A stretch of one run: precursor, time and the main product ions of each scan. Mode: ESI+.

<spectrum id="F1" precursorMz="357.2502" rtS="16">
<mz>70.0663 84.0813 110.0709 124.0761 142.0845 144.0668 152.0733 156.0816 168.0909 170.0838 173.1283 179.1199 187.1055 224.1390 229.1560 242.1527 270.1838 298.1784 357.2489</mz>
<intensity>0.07 0.11 0.08 0.12 0.13 0.04 0.07 0.04 0.07 0.04 0.06 0.06 0.04 0.06 0.11 0.13 0.06 0.03 1.00</intensity>
</spectrum>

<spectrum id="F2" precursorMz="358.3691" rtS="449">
<mz>70.0665 88.0740 106.0854 340.3606 341.3531 358.3676</mz>
<intensity>0.02 0.04 0.07 0.14 0.03 1.00</intensity>
</spectrum>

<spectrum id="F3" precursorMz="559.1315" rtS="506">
<mz>223.0621 224.0640 225.0465 227.0422 268.9954 281.0467 285.0117 287.0063 299.0631 300.0594 301.0681 356.0656 357.0673 358.0685 559.1323</mz>
<intensity>0.02 0.05 0.03 0.03 0.02 0.02 0.03 0.02 0.03 0.03 0.04 0.02 0.07 0.03 1.00</intensity>
</spectrum>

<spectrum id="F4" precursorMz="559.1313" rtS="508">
<mz>223.0641 224.0641 225.0513 286.0108 287.0090 301.0594 356.0650 357.0701 559.1323</mz>
<intensity>0.06 0.05 0.07 0.05 0.06 0.06 0.05 0.07 1.00</intensity>
</spectrum>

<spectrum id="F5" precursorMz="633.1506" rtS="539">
<mz>149.0497 223.0643 225.0406 225.0594 227.0407 283.0594 285.0089 287.0107 299.0611 300.0663 301.0637 355.0706 356.0685 357.0689 358.0717 360.0285 361.0222 362.0235 372.1009 373.0967 431.0862 633.1508</mz>
<intensity>0.04 0.07 0.04 0.04 0.03 0.02 0.03 0.04 0.05 0.03 0.03 0.08 0.06 0.11 0.02 0.03 0.02 0.02 0.02 0.04 0.03 1.00</intensity>
</spectrum>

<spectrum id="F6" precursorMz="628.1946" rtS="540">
<mz>223.0632 224.0652 225.0444 266.9958 281.0533 285.0086 286.0115 297.0812 299.0629 300.0632 301.0621 341.0202 355.0707 356.0701 357.0688 359.0300 360.0322 371.0994 372.1040 373.1035 429.0927 625.0338</mz>
<intensity>0.54 0.08 0.28 0.14 0.13 0.37 0.10 0.07 0.52 0.16 0.08 0.08 1.00 0.38 0.19 0.20 0.08 0.25 0.07 0.07 0.09 0.10</intensity>
</spectrum>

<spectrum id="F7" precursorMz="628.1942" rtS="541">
<mz>167.0561 223.0631 224.0644 225.0433 227.0407 266.9938 281.0538 282.0521 285.0084 297.0778 299.0602 300.0621 301.0547 341.0132 355.0693 356.0691 357.0683 359.0266 360.0308 371.1039 373.0872 625.0342</mz>
<intensity>0.06 0.40 0.08 0.28 0.06 0.12 0.11 0.10 0.30 0.08 0.58 0.15 0.11 0.06 1.00 0.16 0.10 0.29 0.07 0.14 0.07 0.10</intensity>
</spectrum>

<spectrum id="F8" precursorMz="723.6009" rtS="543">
<mz>723.6024</mz>
<intensity>1.00</intensity>
</spectrum>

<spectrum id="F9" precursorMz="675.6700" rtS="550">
<mz>128.1072 149.1333 156.1402 303.3051 321.3152 322.3185 338.3426 339.3452</mz>
<intensity>0.05 0.06 0.05 0.16 0.25 0.05 1.00 0.22</intensity>
</spectrum>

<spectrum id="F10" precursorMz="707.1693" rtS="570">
<mz>223.0634 225.0451 281.0510 299.0586 355.0724 356.0705 357.0700 360.0324 361.0317 373.1013 707.1687</mz>
<intensity>0.04 0.03 0.02 0.04 0.07 0.05 0.09 0.02 0.03 0.03 1.00</intensity>
</spectrum>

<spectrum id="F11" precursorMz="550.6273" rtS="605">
<mz>298.3459 550.6290</mz>
<intensity>0.02 1.00</intensity>
</spectrum>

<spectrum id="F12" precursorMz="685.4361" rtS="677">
<mz>685.4371</mz>
<intensity>1.00</intensity>
</spectrum>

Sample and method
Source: Homo sapiens
Instrument: impact
Clinical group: Crohn's disease
Treatment: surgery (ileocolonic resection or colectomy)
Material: feces
Study: SEED Grants - IBD Fecal
MassIVE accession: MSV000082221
